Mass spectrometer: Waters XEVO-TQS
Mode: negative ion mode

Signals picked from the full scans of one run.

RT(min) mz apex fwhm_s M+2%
0.26 284.438 1.9e6 16 -
0.31 217.411 1.9e6 16 -
0.35 478.915 2.2e6 29 -
0.44 171.444 6.4e6 32 -
0.44 159.216 2.7e6 45 -
0.48 171.892 1.2e7 29 -
0.48 171.380 3.3e6 50 -
0.48 151.661 2.2e6 18 -
0.48 171.316 2.1e6 40 -
0.48 140.457 2.1e6 16 -
0.53 172.148 1.1e7 26 -
0.53 171.828 1.0e7 42 -
0.53 172.020 1.0e7 50 -
0.53 172.084 8.9e6 40 -
0.53 171.636 7.9e6 55 -
0.53 172.212 7.1e6 29 -
0.53 172.276 5.4e6 37 -
0.53 158.896 3.7e6 50 -
0.53 159.024 3.5e6 37 -
0.53 134.567 2.5e6 34 -
0.57 171.764 1.2e7 32 -
0.57 171.956 1.0e7 29 -
0.57 158.575 3.7e6 34 -
0.57 158.960 3.7e6 47 -
0.57 158.447 3.3e6 18 -
0.57 159.152 3.2e6 53 -
0.57 158.639 3.1e6 42 -
0.57 158.511 2.8e6 45 -
0.57 243.915 1.9e6 24 -
0.62 171.700 1.0e7 37 -
0.62 171.572 8.7e6 32 -
0.62 171.508 6.9e6 50 -
0.62 158.703 4.0e6 34 -
0.62 134.887 3.2e6 24 -
0.62 310.877 2.7e6 21 -
0.62 134.823 2.7e6 21 -
0.62 311.070 2.4e6 16 -
0.62 173.236 2.1e6 37 -
0.62 89.238 1.9e6 18 -
0.66 165.874 1.3e8 8 -
0.66 283.222 5.1e7 11 -
0.66 283.286 5.0e7 11 -
0.66 283.158 4.9e7 11 -
0.66 282.774 4.9e7 11 -
0.66 282.838 4.8e7 11 -
0.66 283.094 4.6e7 11 -
0.66 282.902 4.5e7 11 -
0.66 282.966 4.5e7 11 -
0.66 283.350 4.1e7 11 -
0.66 283.030 4.0e7 11 -
0.66 282.710 3.8e7 11 -
0.66 283.414 3.7e7 11 -
0.66 283.478 3.0e7 11 -
0.66 283.542 2.5e7 13 -
0.66 282.646 2.1e7 11 -
0.66 283.606 1.8e7 11 -
0.66 283.670 1.3e7 16 -
0.66 283.926 1.0e7 13 -
0.66 283.798 9.8e6 16 -
0.66 283.990 9.8e6 16 -
0.66 284.182 9.7e6 11 -
0.66 284.118 9.2e6 13 -
0.66 283.862 9.1e6 16 -
0.66 284.246 9.0e6 11 -
0.66 283.734 8.9e6 18 -
0.66 284.310 8.4e6 13 -
0.66 284.374 8.4e6 21 -
0.66 282.582 6.6e6 18 -
0.66 281.173 6.4e6 11 -
0.66 254.606 5.6e6 24 -
0.66 281.365 5.1e6 24 -
0.66 116.769 4.3e6 21 -
0.66 116.961 4.0e6 29 -
0.66 280.853 3.6e6 21 -
0.66 256.655 3.4e6 21 -
0.66 134.759 3.0e6 26 -
0.66 134.695 2.8e6 32 -
0.66 134.951 2.5e6 47 -
0.66 264.657 2.4e6 71 -
0.66 284.566 2.3e6 18 -
0.66 135.143 2.3e6 32 -
0.66 310.941 2.1e6 18 -
0.66 168.755 1.8e6 18 -
0.70 279.125 7.9e6 16 -
0.70 278.741 5.8e6 11 -
0.70 255.630 5.5e6 26 -
0.70 117.089 5.2e6 29 -
0.70 279.381 4.8e6 11 -
0.70 116.833 4.0e6 29 -
0.70 256.334 3.6e6 13 -
0.70 256.526 3.1e6 18 -
0.70 135.015 2.7e6 26 -
0.70 134.503 2.2e6 24 -
0.70 200.958 1.8e6 34 -
0.75 136.680 2.1e6 40 -
0.75 170.740 2.0e6 32 -
0.79 156.847 1.8e6 63 -
0.88 449.853 1.3e7 13 -
0.88 450.109 1.2e7 21 -
0.88 450.366 1.2e7 13 -
